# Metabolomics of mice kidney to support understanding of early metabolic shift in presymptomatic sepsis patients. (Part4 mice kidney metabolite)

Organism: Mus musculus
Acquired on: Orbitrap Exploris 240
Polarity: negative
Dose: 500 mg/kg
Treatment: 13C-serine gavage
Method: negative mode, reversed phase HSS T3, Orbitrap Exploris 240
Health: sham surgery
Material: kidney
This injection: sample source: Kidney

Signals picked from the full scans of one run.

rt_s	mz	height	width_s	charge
74	234.935	4.0e4	5	-
75	368.125	3.1e5	3	-
75	232.094	2.0e5	3	-
75	101.024	1.7e5	4	-
75	119.035	1.5e5	3	-
75	118.993	1.5e5	32	-
75	399.132	1.1e5	3	-
75	75.009	1.0e5	5	-
75	224.803	8.3e4	3	-
75	231.947	8.1e4	3	-
75	356.109	7.0e4	3	-
75	279.089	6.4e4	3	-
75	218.043	6.1e4	3	-
75	387.119	5.8e4	4	-
75	259.105	4.7e4	3	-
75	244.963	3.8e4	3	-
75	239.077	1.4e5	3	-
75	333.178	1.1e5	3	-
75	154.947	8.1e4	49	-
75	140.984	6.2e4	3	-
75	241.878	5.6e4	3	-
75	111.020	3.8e4	7	-
75	247.058	3.6e4	3	-
76	339.110	2.5e5	2	-
76	120.013	2.3e5	3	-
76	298.115	2.1e5	3	-
76	227.077	1.2e5	3	-
76	184.082	1.1e5	3	-
76	95.935	6.1e4	3	-
76	163.061	5.1e4	2	-
77	113.025	2.1e5	4	-
77	161.046	1.5e5	7	1
77	143.035	8.2e4	4	-
77	339.026	7.7e4	3	-
77	279.005	7.6e4	3	-
77	260.089	5.8e4	7	-
77	294.028	4.2e4	3	-
77	256.050	2.4e5	5	1
77	203.068	1.8e5	4	-
77	308.099	8.2e4	3	-
77	162.077	6.2e4	3	-
78	164.039	1.6e5	3	-
78	270.989	5.5e4	3	-
78	116.035	5.5e4	3	-
78	174.088	5.0e4	3	-
79	142.999	2.5e5	3	-
79	87.009	2.1e5	4	-
79	220.083	1.6e5	3	-
79	209.067	1.6e5	5	-
79	293.049	1.5e5	2	-
79	131.035	1.3e5	7	-
79	323.060	1.3e5	3	-
79	217.049	9.0e4	2	-
79	115.004	9.0e4	3	-
79	247.041	8.2e4	3	-
79	266.088	7.8e4	5	-
79	134.988	5.7e4	2	-
79	245.044	3.0e5	2	-
79	216.994	2.5e5	3	-
79	196.986	2.4e5	3	-
79	159.869	1.5e5	3	-
79	99.009	1.1e5	3	-
79	198.983	8.6e4	3	-
79	263.038	8.2e4	7	-
79	256.992	7.7e4	4	-
79	272.054	6.6e4	5	-
79	117.019	5.4e4	7	-
80	474.151	1.6e5	2	-
80	425.107	1.4e5	3	-
80	216.099	1.2e5	4	-
80	288.120	8.8e4	3	-
80	129.019	5.5e4	3	-
80	203.074	5.4e4	3	-
81	229.937	3.0e5	3	-
81	185.947	2.8e5	3	-
81	143.952	2.5e5	3	-
81	609.992	2.1e5	2	-
81	175.942	1.6e5	4	-
81	393.033	1.6e5	3	-
81	267.945	1.5e5	3	-
81	233.929	1.5e5	4	-
81	283.939	1.5e5	6	-
81	141.936	1.5e5	3	-
81	335.076	1.5e5	5	1
81	186.934	1.3e5	3	-
81	189.940	1.3e5	3	-
81	282.921	1.2e5	3	-
81	142.944	1.0e5	3	-
81	233.078	1.0e5	3	-
81	201.071	8.5e4	4	-
81	303.921	8.2e4	4	-
81	253.009	7.3e4	3	-
81	205.035	6.2e4	5	-
81	203.087	5.8e4	4	-
81	85.947	4.5e4	4	-
81	286.947	4.3e4	3	-
81	560.141	4.1e4	3	-
81	422.107	2.5e5	4	-
81	349.857	2.5e5	3	-
81	313.881	2.1e5	4	-
81	162.982	1.7e5	21	-
81	191.020	1.5e5	3	-
81	581.039	1.4e5	3	-
81	387.986	6.7e4	5	-
81	395.010	5.5e4	4	-
81	332.893	4.5e4	4	-
82	310.895	3.2e5	3	-
82	312.892	1.9e5	3	-
82	317.147	1.9e5	3	-
82	116.929	1.8e5	8	-
82	283.078	1.7e5	3	-
82	276.916	1.6e5	3	-
82	307.892	1.5e5	3	-
82	254.986	8.8e4	5	-
82	369.898	7.7e4	3	-
82	301.163	6.3e4	3	-
82	138.860	5.8e4	7	-
82	343.869	4.0e4	3	-
83	152.986	2.7e5	3	-
83	289.116	2.1e5	3	-
83	300.040	1.3e5	3	-
83	339.838	1.2e5	8	-
83	341.835	4.4e4	8	-
83	189.957	4.2e4	3	-
83	271.105	4.1e4	3	-
83	152.120	3.0e5	3	-
83	105.019	1.8e5	4	-
83	215.905	1.4e5	5	-
83	217.902	9.2e4	5	-
83	158.847	7.8e4	9	-
83	179.928	6.5e4	5	-
83	166.833	4.4e4	5	-
83	249.079	4.3e4	3	-
84	146.082	2.3e5	3	-
84	145.062	9.0e4	7	-
84	313.953	6.3e4	3	-
84	273.121	5.2e4	3	-
84	315.950	4.4e4	3	-
85	263.002	2.4e5	3	-
85	184.986	2.1e5	3	-
85	126.881	1.4e5	5	-
85	261.073	1.1e5	3	-
85	170.871	1.0e5	5	-
85	128.878	8.5e4	5	-
85	172.868	8.0e4	5	-
85	136.910	7.9e4	5	-
85	186.983	7.7e4	3	-
85	166.975	6.3e4	3	-
85	317.110	5.6e4	3	-
85	246.110	5.5e4	3	-
85	130.999	4.2e4	3	-
85	183.848	1.4e5	7	-
85	187.861	1.1e5	5	-
85	112.988	9.9e4	3	-
85	185.845	8.7e4	5	-
85	189.858	7.9e4	5	-
85	180.900	5.7e4	5	-
85	238.858	5.3e4	5	-
85	336.859	4.2e4	5	-
85	243.900	4.0e4	3	-
85	240.855	3.9e4	6	-
85	259.023	3.8e4	7	-
86	199.805	2.9e5	4	-
86	255.822	2.4e5	3	-
86	257.819	2.4e5	3	-
86	219.845	2.3e5	4	-
86	161.850	1.9e5	4	-
86	163.847	1.9e5	3	-
86	221.842	1.6e5	3	-
86	209.834	1.5e5	4	-
86	137.899	1.4e5	4	-
86	170.833	1.3e5	6	-
86	219.863	1.2e5	3	-
86	229.874	1.1e5	4	-
86	168.836	9.3e4	5	-
86	259.816	7.5e4	6	-
86	172.830	7.4e4	6	-
86	165.844	6.7e4	5	-
86	347.911	6.4e4	3	-
86	189.871	5.9e4	4	-
86	201.802	5.8e4	4	-
86	213.889	5.2e4	3	-
86	199.899	5.1e4	4	-
86	213.873	4.5e4	3	-
86	179.842	4.4e4	5	-
86	349.907	4.1e4	3	-
86	267.848	3.7e4	5	-
86	193.816	3.6e4	5	-
87	233.078	1.3e5	3	-
87	197.902	1.2e5	4	-
87	343.995	8.2e4	25	1
87	129.867	5.8e4	3	-
87	123.878	4.7e4	11	-
87	153.913	4.2e4	3	-
87	302.147	1.9e5	3	-
87	344.947	1.3e5	6	1
87	133.992	5.5e4	3	-
87	380.924	5.2e4	6	-
87	382.921	4.4e4	6	-
87	185.057	4.3e4	3	-
87	285.937	4.2e4	7	-
87	354.976	3.8e4	6	-
88	283.078	2.3e5	3	1
88	116.929	2.1e5	7	-
88	417.917	2.0e5	3	-
88	374.042	1.8e5	2	-
88	289.141	1.6e5	3	-
88	188.941	1.6e5	3	-
88	214.989	1.3e5	2	-
88	142.051	1.1e5	3	-
88	219.099	1.1e5	3	-
88	388.057	1.1e5	2	-
88	229.937	1.1e5	3	-
88	203.067	8.9e4	3	-
88	185.947	8.2e4	3	-
88	175.942	7.7e4	3	-
88	308.971	7.6e4	3	-
88	186.934	6.4e4	4	-
88	384.072	5.9e4	3	-
88	352.997	5.3e4	3	-
88	406.112	5.2e4	2	-
88	116.072	4.1e4	3	-
88	141.936	4.0e4	3	-
88	371.912	3.9e4	3	-
88	363.027	3.9e4	3	-
88	407.888	3.7e4	3	-
89	259.986	2.6e5	3	-
89	220.083	1.9e5	3	-
89	249.957	1.6e5	3	-
89	119.035	1.1e5	4	-
89	103.004	1.1e5	3	-
89	329.045	9.8e4	3	-
89	267.994	9.5e4	3	-
89	241.926	9.1e4	3	-
89	266.088	8.4e4	3	-
89	258.978	4.7e4	3	-
89	215.997	3.9e4	3	-
89	237.062	8.7e4	3	-
89	317.020	6.6e4	3	-
89	212.882	6.1e4	4	-
89	220.988	4.0e4	5	-
90	195.051	2.2e5	4	-
90	187.019	1.3e5	3	-
90	71.014	1.2e5	3	-
90	131.035	9.9e4	3	-
90	263.038	8.7e4	5	-
90	289.973	4.8e4	3	-
91	298.914	2.3e5	3	-
91	277.904	2.1e5	5	-
91	260.940	2.0e5	3	-
91	180.879	1.8e5	3	-
91	309.887	1.3e5	3	-
91	110.958	1.3e5	3	-
91	271.915	1.2e5	5	-
91	183.879	1.2e5	3	-
91	311.884	1.2e5	3	-
91	219.009	7.9e4	3	-
91	185.876	7.0e4	3	-
91	208.857	6.7e4	3	-
91	235.938	6.6e4	5	-
91	210.854	4.9e4	3	-
91	280.825	4.5e4	4	-
91	351.926	4.1e4	3	-
91	185.845	3.1e5	3	-
91	195.811	2.8e5	3	-
91	228.846	1.9e5	3	-
91	238.875	1.8e5	3	-
91	159.869	1.8e5	4	-
91	199.805	1.7e5	3	-
91	148.879	1.3e5	4	-
91	218.817	1.3e5	3	-
91	220.814	1.3e5	3	-
91	230.843	1.1e5	3	-
91	193.877	8.7e4	3	-
91	210.880	7.9e4	3	-
91	187.873	7.7e4	4	-
91	149.887	7.0e4	3	-
91	240.872	6.2e4	3	-
91	278.828	5.5e4	4	-
91	187.842	5.2e4	5	-
91	347.911	5.2e4	4	-
91	242.852	5.0e4	5	-
91	150.876	4.2e4	3	-
91	184.856	3.8e4	4	-
92	307.984	2.0e5	2	-
92	163.847	1.7e5	4	-
92	161.850	1.7e5	4	-
92	209.834	1.4e5	4	-
92	299.952	1.1e5	2	-
92	271.105	8.4e4	5	-
92	248.904	7.8e4	5	-
92	209.067	5.8e4	5	-
92	311.934	5.0e4	3	-
92	153.913	4.9e4	5	-
92	133.907	3.9e4	5	-
93	100.934	2.2e5	3	-
93	129.936	1.7e5	3	-
93	96.970	1.7e5	21	-
93	170.941	1.5e5	52	-
93	233.042	1.2e5	3	-
93	229.987	7.6e4	4	-
93	173.926	6.7e4	3	-
93	85.947	4.6e4	4	-
93	158.939	4.4e4	3	-
93	141.936	4.2e4	3	-
93	200.933	3.9e4	7	-
93	90.047	3.7e4	3	-
94	99.009	2.7e5	3	-
94	232.931	1.9e5	3	-
94	244.167	1.8e5	2	-
94	189.088	1.6e5	3	-
94	277.936	1.5e5	3	-
94	160.062	1.4e5	3	-
94	129.019	1.4e5	3	-
94	191.020	1.4e5	3	-
94	216.099	1.1e5	3	-
94	303.131	9.2e4	2	-
94	142.999	9.2e4	5	-
94	111.009	8.9e4	3	-
94	305.971	8.6e4	2	-
94	157.931	7.4e4	3	-
94	143.935	7.3e4	5	-
94	288.005	7.2e4	2	-
94	185.947	7.1e4	3	-
94	267.908	6.9e4	6	-
94	274.985	6.8e4	3	-
94	337.039	5.8e4	3	-
94	196.941	5.0e4	8	-
94	299.919	4.9e4	10	-
94	189.940	4.6e4	3	-
94	162.893	4.2e4	5	-
94	345.214	4.0e4	2	-
94	85.030	4.0e4	3	-
94	315.885	2.9e5	3	-
94	317.881	1.9e5	2	-
94	287.002	1.2e5	3	-
94	254.015	1.0e5	4	-
94	325.913	9.5e4	3	-
94	279.908	9.0e4	3	-
94	136.910	8.4e4	5	-
94	229.048	8.1e4	3	-
94	172.868	7.8e4	8	-
94	289.937	7.0e4	3	-
94	355.009	6.8e4	3	-
94	208.986	5.3e4	4	-
94	335.943	4.6e4	3	-
94	351.861	3.7e4	3	-
95	128.878	8.3e4	3	-
95	187.861	8.1e4	3	-
95	253.131	7.9e4	3	-
95	238.859	6.0e4	5	-
95	271.895	4.6e4	6	-
96	339.838	8.8e4	6	-
96	257.879	2.3e5	4	-
96	222.911	1.1e5	3	-
96	232.939	7.2e4	4	-
96	159.011	6.8e4	2	-
96	390.870	5.2e4	3	-
96	331.948	5.1e4	4	-
96	319.947	4.3e4	4	-
96	224.907	3.7e4	3	-
97	259.876	1.5e5	4	-
97	177.913	1.2e5	4	-
97	215.937	1.1e5	3	-
97	119.035	1.0e5	4	-
97	125.018	9.3e4	4	-
97	243.900	5.2e4	4	-
97	228.081	5.0e4	4	-
97	171.947	4.5e4	3	-
97	227.937	4.4e4	6	-
98	255.822	1.5e5	15	-
98	275.089	1.2e5	4	-
98	207.051	6.0e4	4	-
98	257.819	1.4e5	12	-
99	257.914	5.1e4	13	-
100	230.843	6.2e4	12	-
100	289.923	5.4e4	4	-
100	265.851	5.0e4	13	-
100	179.842	4.6e4	12	-
100	177.845	3.7e4	12	-
101	287.926	7.4e4	4	-
101	267.848	3.8e4	11	-
101	219.845	2.2e5	13	-
101	221.842	1.7e5	13	-
101	102.934	6.6e4	33	-
102	123.878	9.8e4	6	-
102	301.152	4.7e4	4	-
103	129.936	3.1e5	4	-
103	163.847	2.9e5	11	-
103	116.929	2.8e5	7	-
103	161.850	2.6e5	12	-
103	209.834	2.3e5	12	-
103	187.874	1.8e5	12	-
103	219.863	1.6e5	12	-
103	144.923	1.6e5	4	-
103	173.926	1.3e5	7	-
103	189.870	1.1e5	12	-
103	119.908	1.1e5	4	-
103	165.844	9.8e4	11	-
103	85.947	9.7e4	7	-
